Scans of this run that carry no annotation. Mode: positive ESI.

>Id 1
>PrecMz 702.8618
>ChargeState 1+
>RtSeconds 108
#ProductMz, I(rel) %
90.9770, 8
158.9636, 13
219.0828, 4
226.9509, 100
235.0562, 4
235.8649, 1
242.9253, 2
251.2208, 1
294.9383, 4
352.9560, 1
362.9262, 20
415.1748, 3
430.9125, 4
//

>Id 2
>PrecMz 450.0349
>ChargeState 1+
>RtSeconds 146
#ProductMz, I(rel) %
53.0765, 3
82.8782, 4
82.9260, 3
189.8170, 4
197.1543, 4
288.9673, 7
306.9770, 30
307.9289, 5
307.9610, 15
317.2012, 5
319.9600, 8
337.6567, 8
349.9703, 5
361.4022, 4
385.9943, 10
404.0028, 100
404.0533, 8
409.0105, 6
427.0186, 28
//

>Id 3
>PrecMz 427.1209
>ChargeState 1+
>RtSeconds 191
#ProductMz, I(rel) %
143.8281, 3
287.1171, 4
427.1202, 100
//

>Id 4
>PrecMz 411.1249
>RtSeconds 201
#ProductMz, I(rel) %
143.0311, 4
249.0738, 4
251.0400, 2
269.0544, 3
281.0464, 3
291.0468, 34
311.0735, 13
321.0578, 28
375.0691, 18
391.7554, 3
393.0784, 77
411.1286, 100
//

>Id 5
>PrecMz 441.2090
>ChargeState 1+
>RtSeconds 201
#ProductMz, I(rel) %
63.0269, 1
132.1076, 2
192.0393, 4
193.0482, 5
194.0415, 2
214.7566, 2
228.8868, 2
229.1673, 2
264.7642, 2
271.0402, 3
293.0546, 2
355.1007, 3
397.1090, 15
400.0101, 2
411.2365, 2
441.2094, 100
//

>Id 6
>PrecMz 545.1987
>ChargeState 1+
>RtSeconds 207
#ProductMz, I(rel) %
84.0168, 5
365.6884, 5
436.7207, 5
530.7840, 6
545.1994, 100
//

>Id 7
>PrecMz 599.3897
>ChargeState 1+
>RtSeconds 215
#ProductMz, I(rel) %
59.0300, 4
62.9175, 6
71.0036, 5
84.0813, 11
120.1271, 7
123.1164, 7
149.1114, 7
184.1689, 63
202.1068, 9
216.1230, 68
298.2008, 25
302.1965, 14
385.2695, 10
459.2719, 7
463.0091, 6
465.3510, 6
481.0622, 8
481.9038, 8
499.3003, 14
599.3887, 100
//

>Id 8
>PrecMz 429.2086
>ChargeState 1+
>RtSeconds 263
#ProductMz, I(rel) %
185.0423, 1
267.1198, 100
367.1706, 2
369.1542, 2
//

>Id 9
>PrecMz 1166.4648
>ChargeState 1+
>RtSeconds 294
#ProductMz, I(rel) %
132.0830, 4
137.0591, 5
167.0699, 57
207.1015, 5
211.0958, 9
302.6953, 5
387.1441, 8
411.0627, 5
417.1534, 100
444.1538, 5
627.2439, 14
//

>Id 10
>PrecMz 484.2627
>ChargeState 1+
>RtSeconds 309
#ProductMz, I(rel) %
155.0846, 1
170.0786, 10
208.0940, 1
226.1048, 5
283.1262, 3
293.1812, 1
309.1787, 1
337.1720, 3
355.1832, 100
408.2464, 2
452.2337, 1
484.2623, 19
//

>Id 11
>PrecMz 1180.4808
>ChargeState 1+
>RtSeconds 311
#ProductMz, I(rel) %
86.9052, 2
167.0700, 100
181.0853, 3
193.0853, 15
195.1009, 2
205.0854, 3
211.0960, 21
217.0861, 2
231.8393, 1
401.1589, 4
684.5198, 2
747.1142, 3
747.2307, 2
//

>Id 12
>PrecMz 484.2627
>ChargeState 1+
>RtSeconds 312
#ProductMz, I(rel) %
170.0786, 11
208.0932, 1
226.1049, 5
283.1256, 3
293.1828, 1
337.1724, 4
355.1833, 100
452.2356, 2
484.2621, 18
//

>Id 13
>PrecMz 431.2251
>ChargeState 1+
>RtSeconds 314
#ProductMz, I(rel) %
139.0390, 15
203.0514, 5
225.1583, 4
269.1724, 9
309.2175, 4
431.2241, 100
//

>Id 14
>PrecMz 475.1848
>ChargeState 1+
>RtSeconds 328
#ProductMz, I(rel) %
107.0672, 2
111.0708, 2
237.0274, 3
267.1275, 5
283.1895, 6
285.1356, 11
303.1460, 4
309.1381, 3
327.1473, 9
345.1591, 3
429.1787, 100
447.1889, 14
//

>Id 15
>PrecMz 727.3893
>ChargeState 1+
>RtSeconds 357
#ProductMz, I(rel) %
68.9553, 3
127.0389, 4
128.9312, 4
133.9366, 3
461.3259, 100
479.3371, 10
525.9614, 4
709.3831, 7
727.3908, 5
//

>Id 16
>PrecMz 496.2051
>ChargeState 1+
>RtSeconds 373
#ProductMz, I(rel) %
82.8657, 4
194.0787, 6
248.9072, 4
261.7579, 3
337.6616, 13
342.1306, 5
347.1012, 4
373.7829, 4
425.1675, 22
428.3764, 5
496.2046, 100
//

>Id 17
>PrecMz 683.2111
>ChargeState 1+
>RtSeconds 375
#ProductMz, I(rel) %
69.9452, 2
97.0690, 3
131.1241, 3
142.9383, 100
164.9208, 16
262.8874, 56
353.0995, 46
473.0473, 14
644.7760, 3
//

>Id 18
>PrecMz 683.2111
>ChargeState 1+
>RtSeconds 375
#ProductMz, I(rel) %
66.0012, 3
142.9384, 100
164.9199, 16
262.8876, 67
353.0998, 53
473.0511, 14
//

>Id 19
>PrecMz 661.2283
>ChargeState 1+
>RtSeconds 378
#ProductMz, I(rel) %
82.8656, 3
142.9384, 100
203.7943, 3
233.1507, 14
337.6885, 4
337.7719, 3
353.0999, 70
428.3573, 4
440.7312, 4
451.0536, 3
452.6830, 3
494.7110, 3
//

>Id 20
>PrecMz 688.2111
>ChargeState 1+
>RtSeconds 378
#ProductMz, I(rel) %
127.9357, 4
150.9527, 4
234.0164, 4
239.1097, 6
265.0886, 23
283.0985, 86
306.1157, 4
363.0550, 100
422.7513, 5
475.2494, 8
//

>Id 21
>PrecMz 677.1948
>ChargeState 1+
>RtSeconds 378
#ProductMz, I(rel) %
61.9828, 6
66.9612, 6
82.8674, 8
94.8843, 6
158.9117, 10
233.1510, 43
274.8806, 100
292.8915, 71
334.1458, 7
337.6826, 13
337.7375, 8
356.0085, 7
369.0673, 10
467.0313, 32
468.9128, 7
484.4484, 7
561.3002, 7
//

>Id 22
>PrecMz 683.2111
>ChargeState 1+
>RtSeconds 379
#ProductMz, I(rel) %
104.9420, 2
109.9202, 2
142.9383, 100
155.1577, 2
158.8857, 2
164.9203, 16
188.8820, 2
244.8776, 2
262.8872, 58
314.2017, 2
327.0070, 2
353.0999, 50
368.0536, 2
470.8718, 2
473.0490, 14
544.3671, 2
580.5187, 2
//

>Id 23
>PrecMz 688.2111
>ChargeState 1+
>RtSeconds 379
#ProductMz, I(rel) %
196.9953, 5
225.2125, 5
239.1088, 6
254.0978, 5
265.0879, 19
283.0984, 86
363.0550, 100
407.9631, 6
475.2492, 11
542.1987, 5
//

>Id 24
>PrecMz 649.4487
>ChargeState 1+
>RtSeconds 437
#ProductMz, I(rel) %
54.0559, 4
79.0577, 4
91.8868, 4
131.1064, 6
177.0882, 100
193.1192, 38
200.0858, 5
207.0987, 59
223.1298, 95
253.1402, 69
260.0913, 5
269.1716, 13
299.1795, 6
318.0568, 5
339.1415, 5
478.5703, 6
//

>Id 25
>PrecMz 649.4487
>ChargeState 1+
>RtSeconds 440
#ProductMz, I(rel) %
80.0253, 2
131.1066, 5
177.0881, 100
193.1195, 37
207.0986, 56
223.1298, 90
237.2376, 3
253.1405, 56
269.1719, 5
276.2893, 3
283.1496, 2
299.1814, 5
339.2105, 3
369.2249, 5
//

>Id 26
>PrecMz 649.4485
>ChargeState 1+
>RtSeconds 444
#ProductMz, I(rel) %
59.0498, 8
91.9090, 4
131.1071, 5
177.0882, 100
193.1192, 35
207.0986, 48
223.1299, 80
253.1403, 53
269.1711, 8
288.1388, 4
299.1818, 6
369.2224, 6
519.4248, 5
//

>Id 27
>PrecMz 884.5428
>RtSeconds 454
#ProductMz, I(rel) %
127.0115, 1
136.0060, 1
137.8955, 1
184.0723, 2
327.2018, 2
337.6775, 2
444.0135, 2
474.2063, 4
517.2219, 2
530.2278, 2
533.2163, 17
534.2231, 8
545.2175, 32
547.2318, 15
548.2370, 6
562.2615, 8
574.2229, 5
605.2368, 31
606.2455, 28
607.2534, 9
608.2574, 11
675.9972, 2
745.7787, 3
781.8510, 2
852.5164, 4
881.5067, 2
884.5424, 100
//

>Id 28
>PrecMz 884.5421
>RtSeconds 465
#ProductMz, I(rel) %
184.0725, 1
364.7013, 1
473.1959, 3
474.2054, 3
475.2061, 1
502.2346, 1
505.2252, 1
506.2308, 2
517.2220, 3
530.2275, 3
533.2173, 16
534.2252, 8
545.2174, 30
546.2234, 3
547.2335, 17
548.2363, 9
562.2542, 5
573.2117, 1
574.2188, 3
575.2258, 1
579.2598, 2
580.2604, 2
590.2474, 1
605.2383, 33
606.2453, 28
606.3444, 1
607.2537, 15
608.2574, 14
745.7312, 1
783.4953, 1
824.5268, 1
852.5153, 7
856.5455, 3
884.5417, 100
//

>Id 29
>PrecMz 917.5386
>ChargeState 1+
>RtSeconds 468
#ProductMz, I(rel) %
72.9040, 3
72.9253, 2
97.1016, 3
175.9748, 3
233.2958, 3
271.9927, 3
280.7010, 3
508.2430, 3
517.2225, 20
534.2254, 3
535.2351, 14
551.2283, 25
552.2351, 43
561.2137, 8
579.2198, 32
593.2452, 5
595.2546, 18
607.2554, 6
611.2468, 11
620.2212, 8
621.2324, 35
639.2426, 100
746.8922, 5
747.0127, 4
889.5391, 5
899.5336, 17
917.5518, 10
//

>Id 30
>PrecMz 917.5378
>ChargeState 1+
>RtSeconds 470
#ProductMz, I(rel) %
157.9324, 5
288.8496, 8
517.2234, 24
535.2318, 22
551.2213, 28
552.2332, 46
561.2109, 13
579.2177, 35
593.2401, 9
595.2527, 21
607.2562, 10
611.2489, 8
620.2242, 7
621.2321, 52
639.2429, 100
681.5510, 7
714.0295, 6
745.6667, 10
773.5438, 6
899.5247, 17
//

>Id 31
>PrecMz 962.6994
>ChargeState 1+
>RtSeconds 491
#ProductMz, I(rel) %
86.0967, 18
199.1794, 10
227.1747, 28
239.1749, 6
267.2414, 4
284.1963, 31
295.2372, 11
340.2590, 41
352.2595, 9
369.2870, 13
397.2797, 49
408.3224, 12
425.3477, 8
453.3423, 29
465.3431, 23
482.3696, 18
510.3643, 73
521.4066, 12
538.4314, 7
566.4271, 21
578.4254, 29
595.4529, 25
605.4293, 3
623.4478, 95
634.4891, 5
679.5087, 9
691.5089, 18
708.5342, 19
718.5139, 6
736.5314, 100
745.7837, 4
804.5877, 7
821.6155, 9
831.5932, 3
849.6128, 48
962.7042, 4
//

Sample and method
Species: Ardisia crenata
Instrument: Orbitrap Fusion
Material: stem
Setting: botanical garden, adult live plants
Title: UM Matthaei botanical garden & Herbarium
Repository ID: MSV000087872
